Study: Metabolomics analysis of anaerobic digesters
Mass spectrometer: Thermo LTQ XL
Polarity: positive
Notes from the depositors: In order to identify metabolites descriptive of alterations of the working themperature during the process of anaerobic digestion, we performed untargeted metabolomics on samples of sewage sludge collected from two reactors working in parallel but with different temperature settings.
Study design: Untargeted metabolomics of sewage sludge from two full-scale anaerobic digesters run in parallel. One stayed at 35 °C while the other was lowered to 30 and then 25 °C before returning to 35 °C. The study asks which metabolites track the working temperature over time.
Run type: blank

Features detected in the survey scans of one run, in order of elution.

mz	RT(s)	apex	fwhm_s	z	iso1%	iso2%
178.125	506	2.5e4	53	-	-	-
114.091	506	1.8e4	31	-	-	-
98.975	506	8.7e3	19	-	-	-
108.063	506	6.2e3	10	-	-	-
83.060	506	6.0e3	5	-	-	-
261.131	506	5.8e3	15	-	-	-
222.152	506	5.7e3	14	-	-	-
286.099	506	1.1e4	10	-	-	-
278.955	506	6.4e3	5	-	-	-
309.098	507	1.4e4	14	-	-	-
112.896	507	7.4e3	8	-	-	-
77.071	507	5.5e3	11	-	-	-
170.129	508	1.2e4	5	-	-	-
124.088	508	7.9e3	14	-	-	-
286.130	509	1.1e4	14	-	-	-
140.001	510	1.3e5	22	-	-	-
107.055	510	1.5e4	13	-	-	-
463.302	510	9.9e3	15	-	-	-
414.321	510	6.3e3	12	-	-	-
95.024	510	5.4e3	8	-	-	-
172.152	511	7.5e3	12	-	-	-
305.087	512	8.7e3	6	-	-	-
60.057	512	5.7e3	7	-	-	-
129.102	512	5.4e3	6	-	-	-
109.076	513	1.5e4	28	-	-	-
479.276	514	9.5e3	23	-	-	-
107.055	514	9.4e3	5	-	-	-
286.107	515	3.1e4	29	-	-	-
112.895	515	1.2e4	33	-	-	-
164.107	515	4.8e4	24	-	-	-
286.102	515	1.5e4	24	-	-	-
269.097	515	6.2e3	8	-	-	-
123.089	516	1.8e4	10	-	-	-
102.074	516	7.4e3	11	-	-	-
87.091	516	5.8e3	17	-	-	-
378.322	517	5.5e3	10	-	-	-
571.220	518	9.4e3	32	-	-	-
60.044	519	3.5e5	6	-	-	-
74.096	519	1.6e5	121	-	-	-
79.029	519	7.7e3	13	-	-	-
60.349	519	6.3e3	13	-	-	-
414.322	520	7.2e3	42	-	-	-
124.088	520	7.2e3	6	-	-	-
286.127	521	1.2e4	20	-	-	-
81.044	521	8.1e3	22	-	-	-
267.171	521	8.0e3	29	-	-	-
60.044	522	2.6e5	5	-	-	-
254.157	522	1.3e4	25	-	-	-
146.094	522	1.3e4	12	-	-	-
286.106	523	3.2e4	21	-	-	-
114.091	524	1.8e4	9	-	-	-
325.069	524	1.5e4	22	-	-	-
83.060	524	6.9e3	9	-	-	-
130.159	525	1.9e5	27	-	-	-
158.154	525	6.8e3	13	-	-	-
286.105	525	2.9e4	5	-	-	-
172.152	525	6.0e3	6	-	-	-
286.120	526	3.2e4	29	-	-	-
59.066	526	9.0e3	6	-	-	-
96.922	527	1.3e4	4	-	-	-
171.149	528	5.8e4	22	-	-	-
266.157	528	2.2e4	15	-	-	-
309.098	528	1.9e4	17	-	-	-
419.277	528	1.1e4	43	-	-	-
458.348	528	9.0e3	14	-	-	-
66.150	528	8.9e3	122	-	-	-
286.044	528	8.4e3	13	-	-	-
99.091	528	6.6e3	12	-	-	-
268.097	529	2.4e4	21	-	-	-
105.042	529	1.2e4	20	-	-	-
120.966	530	4.4e4	5	-	-	-
268.103	531	3.1e4	15	-	-	-
117.113	531	2.8e4	5	-	-	-
288.117	531	2.3e4	40	-	-	-
140.001	532	1.6e5	20	-	-	-
286.099	532	1.2e4	42	-	-	-
146.099	532	8.0e3	13	-	-	-
213.934	532	5.9e3	8	-	-	-
166.113	532	5.4e3	5	-	-	-
384.025	533	6.5e3	6	-	-	-
184.045	533	6.4e3	15	-	-	-
114.892	534	5.6e3	5	-	-	-
222.152	534	9.3e3	11	-	-	-
129.102	535	1.0e4	24	-	-	-
60.044	536	3.2e5	5	-	-	-
130.159	536	2.0e5	8	-	-	-
192.141	536	8.4e4	34	1	9	-
164.119	536	1.2e4	16	-	-	-
164.140	536	1.0e4	25	-	-	-
286.095	536	8.4e3	16	-	-	-
167.110	536	6.0e3	14	-	-	-
89.078	536	5.8e3	6	-	-	-
104.992	537	4.4e4	43	-	-	-
286.128	537	1.3e4	22	-	-	-
164.120	537	1.1e4	16	-	-	-
266.178	537	7.3e3	8	-	-	-
243.287	537	7.3e3	12	-	-	-
294.929	539	9.9e3	14	-	-	-
88.075	540	1.3e5	37	-	-	-
222.005	540	1.6e4	38	-	-	-
